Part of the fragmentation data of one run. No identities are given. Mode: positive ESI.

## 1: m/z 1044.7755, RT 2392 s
* 227.1946 553
* 228.2237 23
* 255.2420 999
* 256.1797 52
* 271.2714 24
* 299.3220 33
* 315.3674 21
* 359.3823 68
* 773.7843 20
* 1026.6852 58
* 1027.9781 156

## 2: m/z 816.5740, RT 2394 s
* 184.1562 75
* 631.8664 328
* 662.7069 75
* 675.7219 78
* 702.6975 70
* 731.6735 37
* 755.3422 22
* 780.7971 151
* 782.7703 389
* 798.7781 999
* 799.8579 65

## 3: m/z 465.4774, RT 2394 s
* 140.1715 999
* 339.4193 26
* 343.4046 27
* 392.7067 23
* 406.7091 27
* 409.4337 891
* 410.0929 66
* 420.5029 703
* 433.7008 48
* 437.4160 26
* 456.8189 27

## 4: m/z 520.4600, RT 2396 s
* 251.2368 27
* 278.2892 22
* 406.4708 288
* 407.4537 999
* 408.4723 334
* 502.6081 53
* 503.4915 23

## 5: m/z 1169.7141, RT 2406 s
* 458.5084 276
* 485.1935 306
* 682.5718 310
* 705.8511 316
* 711.4438 481
* 777.2742 404
* 829.6588 287
* 836.0277 463
* 850.0277 274
* 861.0779 275
* 878.9454 347
* 887.5062 302
* 902.1744 383
* 905.6721 285
* 907.4104 386
* 917.7153 372
* 929.2140 284
* 954.1621 553
* 982.9574 591
* 1005.9088 286
* 1010.1825 434
* 1011.8000 251
* 1031.5181 373
* 1035.1475 417
* 1042.9384 621
* 1048.0193 519
* 1058.2177 332
* 1066.9840 999
* 1081.7263 542
* 1082.9841 854
* 1096.2845 351
* 1109.7128 318
* 1124.1395 366
* 1127.7296 287
* 1151.9777 442
* 1153.0757 747

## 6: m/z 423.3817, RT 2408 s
* 109.1312 266
* 123.1494 534
* 125.1556 278
* 151.1436 976
* 153.1960 207
* 177.1879 295
* 179.2157 230
* 195.2488 491
* 205.2563 247
* 209.2146 388
* 219.2060 225
* 223.2699 456
* 237.2707 498
* 247.2883 169
* 265.2876 725
* 279.3324 673
* 303.3604 219
* 321.3918 835
* 335.4089 688
* 339.2666 391
* 367.3834 999

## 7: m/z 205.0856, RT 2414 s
* 54.0536 47
* 121.1594 282
* 135.1187 999
* 141.9055 73
* 146.1673 258
* 147.0483 501
* 150.1515 162
* 188.2218 439

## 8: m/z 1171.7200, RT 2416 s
* 309.8820 260
* 361.0335 260
* 400.8450 230
* 431.5035 394
* 589.3341 245
* 595.0350 248
* 692.5463 215
* 746.9098 456
* 774.0625 303
* 787.4263 290
* 807.2773 369
* 817.2274 246
* 837.7729 283
* 851.6768 266
* 863.7991 532
* 880.9465 698
* 881.9147 577
* 897.6997 286
* 918.5881 858
* 981.9545 420
* 988.8206 379
* 1027.5350 335
* 1054.5583 216
* 1055.9081 540
* 1060.3026 776
* 1071.2080 223
* 1078.0613 227
* 1083.0886 609
* 1086.9187 999
* 1112.1927 566
* 1114.5018 212
* 1119.8138 626
* 1124.0886 629
* 1129.8920 287
* 1136.1331 755
* 1154.0237 909

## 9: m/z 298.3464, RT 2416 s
* 297.2808 7
* 297.3348 35
* 298.1848 6
* 298.2176 169
* 298.2648 9
* 298.3105 986
* 298.3466 999

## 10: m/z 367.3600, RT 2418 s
* 109.0688 139
* 139.1389 143
* 149.1616 131
* 181.2348 73
* 199.2292 125
* 255.3053 264
* 311.3017 999
* 312.3190 88
* 321.7054 170
* 348.8270 277

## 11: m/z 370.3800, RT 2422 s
* 111.1458 65
* 118.0573 212
* 142.1620 119
* 196.8805 56
* 209.0432 63
* 213.2677 52
* 242.1679 55
* 258.2094 76
* 269.0773 94
* 294.7358 52
* 295.3602 184
* 313.1841 127
* 322.8340 132
* 329.0229 999
* 343.4131 103

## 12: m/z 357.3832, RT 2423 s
* 133.1227 368
* 163.1461 579
* 189.2023 397
* 203.2291 987
* 209.2608 261
* 227.1036 324
* 255.3058 430
* 269.3393 999
* 297.2835 918
* 314.2707 612
* 315.2793 455
* 324.7462 415

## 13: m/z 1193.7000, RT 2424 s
* 739.5490 21
* 740.5535 20
* 900.5996 149
* 901.6036 414
* 902.6060 999
* 1149.7126 82
* 1175.6931 25
* 1193.7030 66

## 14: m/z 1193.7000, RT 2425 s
* 900.8801 132
* 901.8721 398
* 902.8549 999
* 1150.0260 23
* 1176.0928 53

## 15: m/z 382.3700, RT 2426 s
* 123.1064 79
* 263.1596 62
* 319.7301 62
* 325.6534 73
* 326.4046 116
* 327.3151 58
* 335.7296 160
* 338.4078 287
* 339.7068 87
* 351.6816 71
* 355.3824 70
* 365.4492 999
* 366.3296 56

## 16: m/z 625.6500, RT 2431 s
* 315.2592 322
* 343.4155 55
* 345.4205 54
* 434.4194 46
* 444.1021 71
* 447.4498 53
* 489.5143 64
* 495.1811 48
* 501.6894 48
* 507.7491 90
* 508.8491 70
* 509.6007 74
* 512.7550 52
* 513.6747 103
* 523.7424 47
* 524.7996 56
* 527.6981 65
* 537.8276 58
* 539.9385 72
* 541.5980 68
* 543.6010 48
* 549.5153 57
* 551.6719 186
* 553.0873 57
* 562.7217 56
* 565.5034 282
* 567.7027 325
* 568.9568 92
* 569.5708 511
* 580.5536 54
* 581.5695 61
* 589.6964 100
* 592.5063 52
* 597.8544 82
* 607.5932 999
* 608.4432 264

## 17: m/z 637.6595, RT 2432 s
* 100.1108 95
* 102.1318 79
* 174.9729 106
* 259.1646 89
* 260.1445 83
* 323.0252 89
* 325.1605 142
* 326.3409 626
* 373.1525 118
* 374.1596 175
* 375.1615 125
* 384.8380 85
* 393.0913 175
* 396.2972 108
* 413.9091 115
* 430.2219 302
* 431.2249 410
* 443.1816 94
* 513.4550 102
* 525.1821 378
* 563.3231 111
* 577.4861 119
* 581.2418 999
* 619.3762 97

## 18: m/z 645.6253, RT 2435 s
* 334.4133 999
* 335.2119 23
* 490.5732 23
* 491.4969 31
* 532.5751 71
* 533.5334 258
* 542.6301 62
* 582.7434 46
* 587.7048 27
* 589.5841 30
* 598.7185 123
* 627.6663 72
* 628.6921 33
* 630.7163 36

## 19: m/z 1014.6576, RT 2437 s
* 492.6729 24
* 510.7425 108
* 528.6899 999
* 597.6526 25
* 689.9750 41
* 690.8657 311
* 704.0629 27
* 747.8171 25
* 788.9177 20
* 833.8828 22
* 852.1852 120
* 853.0160 361
* 900.9492 22
* 902.1256 23
* 918.3462 30
* 929.8491 85
* 951.6803 21
* 955.1544 43
* 971.0453 20
* 996.8154 219
* 997.9379 115

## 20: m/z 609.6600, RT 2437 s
* 95.0852 24
* 140.1430 56
* 149.0448 193
* 167.0555 64
* 221.0836 337
* 225.0435 31
* 239.0944 228
* 281.0511 146
* 285.0094 479
* 296.3294 47
* 299.0612 277
* 344.9750 94
* 352.3899 64
* 355.0692 999
* 400.9841 135
* 415.0341 84
* 418.9939 136
* 489.0521 27
* 497.2846 25
* 590.6576 41

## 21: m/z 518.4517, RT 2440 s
* 273.3330 35
* 291.2791 257
* 291.8871 54
* 407.4402 142
* 459.4758 30
* 460.5375 70
* 462.5094 70
* 473.5051 720
* 483.5825 40
* 488.6707 37
* 490.6562 50
* 499.7353 71
* 500.6712 361
* 501.5943 999
* 503.6763 56

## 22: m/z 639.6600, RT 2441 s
* 329.2993 95
* 369.8009 96
* 470.6790 48
* 502.6623 59
* 503.7496 98
* 507.6957 77
* 509.6599 128
* 515.6773 269
* 519.5510 60
* 523.5766 133
* 527.5649 117
* 539.5549 48
* 541.6201 63
* 551.8395 63
* 555.4288 74
* 558.8547 66
* 565.8406 151
* 576.7093 93
* 579.7437 747
* 580.7194 83
* 581.5826 351
* 582.7502 122
* 583.5619 636
* 584.2655 148
* 585.0356 48
* 593.7238 96
* 594.8224 87
* 595.8212 99
* 596.7758 65
* 597.7369 68
* 603.8844 66
* 607.7567 66
* 621.6912 999
* 622.6921 330
* 624.7580 70
* 631.0025 74

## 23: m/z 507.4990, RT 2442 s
* 225.0695 26
* 227.2596 106
* 252.2447 27
* 253.3061 39
* 300.7281 33
* 377.4431 36
* 433.4558 63
* 447.5491 79
* 451.3597 118
* 460.6638 38
* 463.5538 24
* 471.5538 109
* 489.5746 999
* 490.4970 84
* 498.9023 173
* 499.5499 35

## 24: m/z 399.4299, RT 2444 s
* 99.1235 41
* 129.0319 60
* 145.1349 44
* 151.1650 79
* 189.1183 59
* 191.1858 495
* 199.1922 78
* 201.0874 41
* 231.2545 552
* 232.2332 708
* 233.0074 52
* 255.2328 122
* 274.3038 213
* 275.2869 39
* 283.3171 45
* 298.3235 35
* 299.3187 207
* 300.2608 415
* 317.3309 33
* 340.4228 123
* 342.3856 54
* 344.3874 79
* 345.3358 64
* 364.4191 56
* 366.6757 35
* 370.4427 78
* 372.6628 55
* 382.4395 909
* 383.3748 999

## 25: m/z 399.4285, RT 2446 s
* 231.2745 999
* 232.0578 25
* 299.3122 662
* 300.0343 70
* 339.3743 43
* 381.4253 420
* 383.3632 33

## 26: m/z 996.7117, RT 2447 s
* 227.2776 747
* 255.2867 999
* 255.9695 114
* 359.3784 23
* 387.4366 24
* 487.5599 23
* 510.7387 35
* 515.5602 33
* 531.5859 30
* 559.5237 27
* 725.7604 21
* 753.7533 22
* 978.7776 29
* 979.9268 250

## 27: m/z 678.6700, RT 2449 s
* 125.0002 26
* 133.0858 46
* 184.0731 999
* 185.0771 176
* 186.0771 104
* 247.2052 26
* 291.2315 32
* 312.3255 55

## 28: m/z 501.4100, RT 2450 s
* 149.1526 28
* 191.2175 26
* 233.2696 26
* 291.3284 40
* 317.3875 28
* 361.4475 48
* 379.4113 31
* 389.4630 168
* 399.7218 42
* 409.7498 37
* 424.5003 28
* 429.5237 33
* 431.4758 29
* 442.9148 28
* 445.4580 930
* 446.4286 64
* 455.6591 51
* 458.7397 26
* 459.5311 72
* 465.5298 64
* 466.4664 47
* 473.7051 81
* 483.5595 999
* 486.4037 143
* 487.3505 29

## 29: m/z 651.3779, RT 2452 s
* 184.0731 141
* 185.0767 26
* 483.1928 123
* 511.2235 21
* 539.2547 999
* 595.3174 545
* 651.3804 112

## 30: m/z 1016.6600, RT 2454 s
* 465.4974 65
* 510.7334 139
* 511.7710 207
* 512.7326 211
* 528.7981 621
* 529.7897 993
* 530.6677 999
* 547.6672 180
* 661.4446 94
* 671.8027 66
* 690.9713 107
* 692.0078 326
* 692.8673 233
* 694.4754 93
* 722.7504 144
* 745.0531 78
* 751.9402 70
* 762.9260 64
* 781.7698 86
* 791.0009 99
* 828.8978 63
* 853.3639 288
* 854.7761 873
* 855.9919 143
* 875.8688 64
* 897.6398 90
* 916.4088 78
* 931.7078 285
* 932.9894 77
* 957.1616 161
* 958.9929 137
* 972.8708 80
* 980.9589 67
* 998.0110 74
* 999.0226 489
* 999.9889 66

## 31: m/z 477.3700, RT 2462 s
* 123.1511 28
* 151.1755 59
* 191.2365 20
* 193.1953 22
* 299.3175 29
* 323.4034 24
* 355.4297 25
* 363.3837 37
* 365.4411 22
* 367.4443 21
* 379.4248 24
* 392.4678 59
* 403.3226 35
* 417.4850 68
* 421.4210 322
* 441.6767 108
* 447.4510 26
* 459.5475 999
* 460.4493 171

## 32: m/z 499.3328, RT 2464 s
* 387.2079 127
* 443.2702 999
* 499.3331 160

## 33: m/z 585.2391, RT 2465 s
* 340.1679 97
* 475.5527 25
* 529.5561 44
* 566.8583 97
* 568.2565 999
* 568.9365 29

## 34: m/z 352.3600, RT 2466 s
* 111.0986 999
* 123.1512 265
* 137.9005 150
* 139.1197 236
* 170.1985 879
* 170.8242 131
* 213.0747 331
* 227.2101 254
* 241.2771 217
* 255.3159 149
* 267.2778 308
* 293.3566 185
* 297.3366 189
* 306.6858 251

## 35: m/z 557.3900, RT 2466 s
* 95.0855 35
* 109.1013 21
* 123.0803 20
* 123.1168 27
* 295.1451 108
* 363.1715 62
* 403.2047 25
* 419.2341 28
* 445.2498 636
* 501.3123 999
* 539.4460 38

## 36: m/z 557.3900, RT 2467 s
* 445.4792 59
* 471.7642 30
* 494.7280 26
* 500.5488 86
* 501.5279 999
* 502.6021 31
* 510.8047 24
* 511.7115 29
* 512.6191 24
* 515.6272 20
* 521.7296 20
* 522.7650 22
* 525.5462 28
* 538.6945 177
* 539.7142 342
* 540.6446 63

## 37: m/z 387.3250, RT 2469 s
* 201.2069 999
* 201.8263 90
* 219.2740 90
* 331.3177 61

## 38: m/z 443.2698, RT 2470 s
* 331.3495 28
* 387.3777 999
* 388.0682 79
* 424.6527 21
* 426.4865 26

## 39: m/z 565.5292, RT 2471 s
* 281.3155 25
* 337.3922 39
* 343.3771 30
* 371.2885 165
* 379.3429 31
* 387.3764 31
* 427.4360 24
* 433.6563 33
* 443.5234 26
* 447.4760 27
* 449.4276 56
* 452.7491 25
* 453.4458 25
* 479.9949 41
* 490.7836 31
* 491.6530 88
* 495.5634 27
* 502.6086 29
* 503.7911 26
* 505.5882 202
* 506.7294 59
* 507.5788 503
* 508.7074 145
* 509.6089 312
* 515.6119 25
* 517.7145 32
* 519.7622 38
* 520.6816 74
* 521.9001 66
* 529.6194 173
* 535.8986 24
* 537.7223 39
* 546.7590 172
* 547.6471 999
* 548.5927 296
* 556.6010 23

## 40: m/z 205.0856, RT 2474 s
* 99.0769 39
* 123.0706 79
* 135.1743 437
* 135.8272 71
* 144.8303 112
* 146.1634 47
* 149.1746 999
* 161.1336 120
* 164.0471 62
* 177.2087 171
* 199.1480 37

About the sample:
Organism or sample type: Homo sapiens
MS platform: LTQ Orbitrap Velos
Preparation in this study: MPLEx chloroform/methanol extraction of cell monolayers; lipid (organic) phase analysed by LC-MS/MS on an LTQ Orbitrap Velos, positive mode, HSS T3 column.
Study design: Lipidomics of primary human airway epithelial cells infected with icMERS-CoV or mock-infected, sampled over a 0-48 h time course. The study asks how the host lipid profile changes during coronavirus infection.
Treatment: mock infection
Material: primary human airway epithelial cells
Method: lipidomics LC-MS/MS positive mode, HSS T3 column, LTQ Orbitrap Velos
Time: 24 h
Data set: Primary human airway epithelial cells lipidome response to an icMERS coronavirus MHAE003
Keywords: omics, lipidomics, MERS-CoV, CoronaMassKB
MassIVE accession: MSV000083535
